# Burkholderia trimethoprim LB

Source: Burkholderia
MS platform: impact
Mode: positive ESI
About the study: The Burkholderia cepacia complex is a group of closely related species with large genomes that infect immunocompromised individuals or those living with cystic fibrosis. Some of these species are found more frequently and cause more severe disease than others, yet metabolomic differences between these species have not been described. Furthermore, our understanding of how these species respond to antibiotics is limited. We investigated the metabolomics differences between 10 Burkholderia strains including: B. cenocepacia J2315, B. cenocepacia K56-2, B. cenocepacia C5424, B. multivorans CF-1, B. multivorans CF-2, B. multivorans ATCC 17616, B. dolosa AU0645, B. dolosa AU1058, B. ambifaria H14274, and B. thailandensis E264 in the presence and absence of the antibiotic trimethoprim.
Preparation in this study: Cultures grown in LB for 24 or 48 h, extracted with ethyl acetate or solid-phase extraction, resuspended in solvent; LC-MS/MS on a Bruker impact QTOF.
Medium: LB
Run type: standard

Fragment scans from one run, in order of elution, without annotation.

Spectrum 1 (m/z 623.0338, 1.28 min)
strong (>30%): 623.0318 540.0071 477.9899 393.9711 475.9920 415.9728 455.9879
medium (5-30%): 125.9919

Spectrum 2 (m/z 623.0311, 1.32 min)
strong (>30%): 623.0311 540.0056 393.9693 477.9915
medium (5-30%): 475.9908 415.9738 331.9530

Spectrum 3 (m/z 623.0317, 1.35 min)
strong (>30%): 623.0300 540.0069 477.9888 393.9741
medium (5-30%): 331.9522 415.9715 455.9851

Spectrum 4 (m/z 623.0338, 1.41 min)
strong (>30%): 623.0321 540.0054 477.9895 393.9698 413.9791 558.0149
medium (5-30%): 475.9943

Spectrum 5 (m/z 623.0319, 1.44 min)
strong (>30%): 623.0311 540.0084 477.9885 475.9943 393.9732
medium (5-30%): 455.9899 413.9757 289.9425 558.0156 331.9550 125.9904

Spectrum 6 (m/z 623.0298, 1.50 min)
strong (>30%): 623.0299 540.0058 477.9912 415.9707 393.9717
medium (5-30%): 558.0173 475.9905 413.9741 351.9575

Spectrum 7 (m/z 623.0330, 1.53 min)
strong (>30%): 623.0305 540.0079 477.9917 393.9713 455.9892
medium (5-30%): 475.9959 331.9515 413.9732

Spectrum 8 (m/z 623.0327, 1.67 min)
strong (>30%): 623.0319 540.0042 393.9700 477.9874 475.9933 558.0187
medium (5-30%): 455.9860

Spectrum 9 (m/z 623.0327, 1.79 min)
strong (>30%): 623.0308 540.0068 393.9711 475.9915
medium (5-30%): 477.9898 455.9917

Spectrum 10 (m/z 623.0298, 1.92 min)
strong (>30%): 623.0333 540.0071 477.9896 393.9699 413.9781 475.9942 558.0165
medium (5-30%): 331.9544 455.9880 289.9429

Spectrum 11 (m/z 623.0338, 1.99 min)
strong (>30%): 540.0060 623.0275 393.9704 477.9904 475.9950 455.9879

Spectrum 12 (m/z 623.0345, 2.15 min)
strong (>30%): 623.0322 540.0065 477.9913 475.9937 393.9726 558.0209 331.9537 351.9616 455.9882
medium (5-30%): 413.9775

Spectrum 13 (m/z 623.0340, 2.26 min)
strong (>30%): 623.0300 540.0050 477.9887 393.9706 475.9914
medium (5-30%): 331.9543 558.0133 413.9762

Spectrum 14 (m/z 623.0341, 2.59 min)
strong (>30%): 623.0328 540.0060 477.9884 413.9765 393.9703 475.9919
medium (5-30%): 455.9891 289.9410 415.9744

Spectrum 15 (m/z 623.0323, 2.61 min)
strong (>30%): 623.0323 540.0066 477.9876 558.0176 415.9727
medium (5-30%): 331.9534 455.9853 413.9772 475.9980 393.9718

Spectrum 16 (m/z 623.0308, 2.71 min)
strong (>30%): 623.0328 540.0052 393.9697
medium (5-30%): 477.9875 413.9758 415.9735

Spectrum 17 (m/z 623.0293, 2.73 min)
strong (>30%): 623.0303 540.0069 477.9900 393.9724 331.9526
medium (5-30%): 558.0178 455.9904

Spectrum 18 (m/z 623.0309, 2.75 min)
strong (>30%): 623.0287 540.0065 455.9874 475.9999 477.9904 393.9689
medium (5-30%): 415.9739

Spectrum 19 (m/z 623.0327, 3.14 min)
strong (>30%): 623.0318 540.0054 477.9900 455.9864 475.9920
medium (5-30%): 393.9694

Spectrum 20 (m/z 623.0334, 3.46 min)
strong (>30%): 623.0325 540.0061 393.9706 455.9905 331.9551

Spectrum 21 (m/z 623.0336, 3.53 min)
strong (>30%): 623.0306 540.0063 331.9566 477.9903

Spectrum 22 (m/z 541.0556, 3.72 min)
strong (>30%): 271.0322 156.0116
medium (5-30%): 108.0440 272.0344 273.0280 92.0492
weak (<5%): 157.0160 116.0266

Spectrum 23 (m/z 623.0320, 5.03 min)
strong (>30%): 623.0286 540.0079 477.9905
medium (5-30%): 331.9527

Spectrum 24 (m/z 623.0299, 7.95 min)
strong (>30%): 623.0312 540.0074 331.9568 477.9865
medium (5-30%): 415.9739

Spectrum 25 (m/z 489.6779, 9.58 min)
strong (>30%): 489.6785 333.1131 319.0975 342.1184 328.1029
medium (5-30%): 268.0975 305.0819 314.0875 334.1160 370.0976 343.1217
weak (<5%): 320.0992 269.1010 329.1061

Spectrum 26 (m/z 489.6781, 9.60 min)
strong (>30%): 489.6773 333.1125 342.1183 319.0972 328.1026
medium (5-30%): 268.0970 314.0874 305.0818 334.1161 370.0970 343.1204
weak (<5%): 320.1010 329.1042 269.1028

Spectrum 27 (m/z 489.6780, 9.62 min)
strong (>30%): 489.6779 342.1180 333.1126 328.1032 319.0963
medium (5-30%): 268.0967 314.0883 305.0818 334.1133

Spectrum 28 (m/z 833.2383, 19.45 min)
strong (>30%): 355.0709 221.0848 281.0522 833.2410 147.0664 73.0459 299.0633 356.0723
medium (5-30%): 149.0447 267.0000 239.0957 341.0188 207.0326 225.0434

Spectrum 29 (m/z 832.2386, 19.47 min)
strong (>30%): 355.0704 221.0847 281.0518 832.2411 147.0658 299.0627 73.0462 149.0450 239.0950 356.0723 341.0185
medium (5-30%): 225.0437 267.0008 207.0327

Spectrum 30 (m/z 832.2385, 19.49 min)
strong (>30%): 355.0710 221.0853 281.0523 832.2399 147.0658 299.0627 73.0462 356.0718 149.0453
medium (5-30%): 239.0951 341.0186 266.9998 207.0329 225.0434

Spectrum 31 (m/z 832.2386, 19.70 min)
strong (>30%): 355.0710 221.0852 281.0517 832.2404 147.0659 73.0462 299.0629 149.0454 356.0713
medium (5-30%): 239.0957 341.0193 266.9999 207.0329 359.0294

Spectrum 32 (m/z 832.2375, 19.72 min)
strong (>30%): 355.0709 281.0523 221.0850 832.2408 147.0661 299.0630 73.0462 149.0451 356.0711
medium (5-30%): 239.0958 341.0191 266.9997 207.0331 359.0315

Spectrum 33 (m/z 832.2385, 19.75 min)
strong (>30%): 355.0715 221.0851 281.0522 832.2404 147.0659 73.0463 299.0622 149.0450 341.0184 356.0719
medium (5-30%): 239.0958 266.9998 207.0332 359.0298

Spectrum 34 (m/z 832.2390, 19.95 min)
strong (>30%): 355.0706 221.0851 281.0516 832.2411 147.0660 73.0462 299.0626 149.0451 356.0714
medium (5-30%): 341.0189 266.9998 207.0329 239.0956 225.0438

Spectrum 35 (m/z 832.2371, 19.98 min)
strong (>30%): 355.0705 221.0850 281.0519 832.2396 147.0659 73.0460 299.0625 149.0452
medium (5-30%): 356.0710 341.0185 266.9998 207.0329 239.0959 359.0302

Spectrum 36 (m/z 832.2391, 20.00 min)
strong (>30%): 355.0709 221.0849 281.0520 832.2398 147.0658 73.0461 299.0629
medium (5-30%): 149.0454 341.0194 356.0714 266.9994 207.0332 239.0960 225.0440

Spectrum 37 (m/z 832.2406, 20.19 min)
strong (>30%): 355.0707 221.0849 281.0518 832.2400 147.0658 73.0462 299.0624 149.0452
medium (5-30%): 356.0712 266.9997 341.0185 239.0953 207.0329 359.0293

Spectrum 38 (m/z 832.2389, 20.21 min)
strong (>30%): 355.0702 221.0846 281.0517 832.2391 147.0656 299.0624 73.0461 149.0448
medium (5-30%): 356.0714 239.0951 341.0180 266.9993 207.0328 359.0298

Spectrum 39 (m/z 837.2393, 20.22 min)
strong (>30%): 835.2397 834.2389 355.0700 357.0690 221.0849 147.0650 281.0515 73.0461 149.0446 356.0710
medium (5-30%): 283.0494 299.0617 222.0863 223.0816

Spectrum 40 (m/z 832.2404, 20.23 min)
strong (>30%): 355.0708 221.0849 281.0518 832.2396 147.0658 73.0463 299.0625 149.0452
medium (5-30%): 356.0717 341.0186 267.0002 239.0955 207.0331 359.0299

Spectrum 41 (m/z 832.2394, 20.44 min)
strong (>30%): 355.0699 221.0847 832.2390 281.0519 147.0655 73.0459 299.0620 149.0449 356.0706 239.0943
medium (5-30%): 266.9995 341.0181 207.0326 285.0095

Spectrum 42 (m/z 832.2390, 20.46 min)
strong (>30%): 355.0700 221.0846 281.0516 832.2392 147.0659 299.0623 73.0460 149.0450 239.0952 356.0707
medium (5-30%): 266.9999 341.0176 207.0330 225.0443

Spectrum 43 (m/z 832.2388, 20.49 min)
strong (>30%): 355.0696 221.0850 832.2386 281.0509 147.0656 299.0616 73.0461 149.0451 239.0954 356.0702
medium (5-30%): 341.0186 266.9991 225.0437 359.0290

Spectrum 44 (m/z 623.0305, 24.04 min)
strong (>30%): 623.0295 540.0051 393.9699 558.0177
medium (5-30%): 331.9536 125.9903

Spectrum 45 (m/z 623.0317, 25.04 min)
strong (>30%): 623.0308 540.0088 477.9897 393.9706 475.9913

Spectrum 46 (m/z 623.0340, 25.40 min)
strong (>30%): 623.0347 540.0085 393.9696 475.9942 289.9428

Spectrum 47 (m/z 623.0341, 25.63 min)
strong (>30%): 623.0309 540.0046 477.9875 393.9702
